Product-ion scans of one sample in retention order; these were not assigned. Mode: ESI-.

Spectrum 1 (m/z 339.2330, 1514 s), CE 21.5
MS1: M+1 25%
<peak_list>
<p Mz="339.233" height="999"/>
<p Mz="163.111" height="35"/>
</peak_list>

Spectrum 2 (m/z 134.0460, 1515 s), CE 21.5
<peak_list>
<p Mz="134.046" height="999"/>
<p Mz="116.919" height="823"/>
<p Mz="117.918" height="144"/>
<p Mz="53.033" height="63"/>
<p Mz="86.988" height="63"/>
</peak_list>

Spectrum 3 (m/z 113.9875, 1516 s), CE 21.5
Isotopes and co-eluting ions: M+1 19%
<peak_list>
<p Mz="68.994" height="999"/>
<p Mz="69.998" height="890"/>
<p Mz="113.988" height="190"/>
<p Mz="97.930" height="77"/>
<p Mz="57.033" height="38"/>
<p Mz="59.049" height="38"/>
</peak_list>

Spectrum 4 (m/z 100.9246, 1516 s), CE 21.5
<peak_list>
<p Mz="100.925" height="999"/>
<p Mz="81.961" height="24"/>
<p Mz="94.071" height="21"/>
<p Mz="82.902" height="21"/>
</peak_list>

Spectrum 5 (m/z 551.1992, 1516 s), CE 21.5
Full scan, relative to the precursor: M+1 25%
<peak_list>
<p Mz="112.984" height="999"/>
<p Mz="68.994" height="110"/>
<p Mz="317.071" height="26"/>
<p Mz="271.807" height="23"/>
<p Mz="227.907" height="21"/>
</peak_list>

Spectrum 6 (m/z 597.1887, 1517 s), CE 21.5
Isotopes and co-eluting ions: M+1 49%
<peak_list>
<p Mz="158.974" height="999"/>
<p Mz="115.919" height="435"/>
<p Mz="112.984" height="139"/>
<p Mz="100.932" height="129"/>
<p Mz="578.819" height="43"/>
<p Mz="269.166" height="41"/>
</peak_list>

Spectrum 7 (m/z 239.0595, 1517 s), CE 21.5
<peak_list>
<p Mz="223.028" height="999"/>
<p Mz="70.045" height="339"/>
<p Mz="195.138" height="318"/>
<p Mz="206.942" height="79"/>
<p Mz="163.887" height="45"/>
<p Mz="164.894" height="44"/>
<p Mz="112.984" height="34"/>
<p Mz="209.956" height="32"/>
</peak_list>

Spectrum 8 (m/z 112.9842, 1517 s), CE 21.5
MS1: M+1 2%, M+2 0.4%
<peak_list>
<p Mz="68.994" height="999"/>
<p Mz="112.984" height="96"/>
</peak_list>

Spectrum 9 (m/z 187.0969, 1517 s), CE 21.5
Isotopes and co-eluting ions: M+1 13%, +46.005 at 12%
<peak_list>
<p Mz="187.097" height="999"/>
<p Mz="125.096" height="515"/>
<p Mz="159.893" height="171"/>
<p Mz="158.892" height="119"/>
<p Mz="143.898" height="105"/>
<p Mz="142.897" height="72"/>
<p Mz="126.099" height="26"/>
<p Mz="143.070" height="23"/>
<p Mz="115.919" height="19"/>
<p Mz="169.086" height="17"/>
<p Mz="99.924" height="15"/>
<p Mz="59.012" height="14"/>
<p Mz="60.018" height="11"/>
</peak_list>

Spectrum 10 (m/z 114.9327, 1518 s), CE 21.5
<peak_list>
<p Mz="114.933" height="999"/>
<p Mz="99.924" height="555"/>
<p Mz="68.994" height="541"/>
<p Mz="97.930" height="132"/>
<p Mz="71.049" height="59"/>
<p Mz="71.012" height="48"/>
<p Mz="108.017" height="35"/>
<p Mz="59.012" height="35"/>
</peak_list>

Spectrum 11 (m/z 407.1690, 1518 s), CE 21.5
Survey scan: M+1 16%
<peak_list>
<p Mz="112.984" height="999"/>
<p Mz="70.230" height="354"/>
<p Mz="70.234" height="85"/>
<p Mz="283.606" height="51"/>
<p Mz="75.177" height="45"/>
<p Mz="114.148" height="45"/>
<p Mz="50.471" height="42"/>
<p Mz="57.386" height="42"/>
</peak_list>

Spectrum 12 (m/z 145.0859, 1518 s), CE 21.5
<peak_list>
<p Mz="115.919" height="999"/>
<p Mz="100.932" height="420"/>
<p Mz="101.059" height="124"/>
<p Mz="83.049" height="108"/>
<p Mz="116.920" height="97"/>
<p Mz="145.086" height="61"/>
<p Mz="99.924" height="59"/>
<p Mz="99.080" height="54"/>
<p Mz="116.927" height="43"/>
<p Mz="101.932" height="24"/>
</peak_list>

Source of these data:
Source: Solanum lycopersicum
Mass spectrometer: Thermo Q Exactive Plus Orbitrap
This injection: material: roots; extract: isopropanol/chloroform/methanol lipid extraction; treatment: control (no waterlogging); strain: Moneymaker; method: C30 reversed phase, negative mode; chromatography: Reversed phase; Thermo Accucore C30 (150 x 2.1mm,2.6um)
Study: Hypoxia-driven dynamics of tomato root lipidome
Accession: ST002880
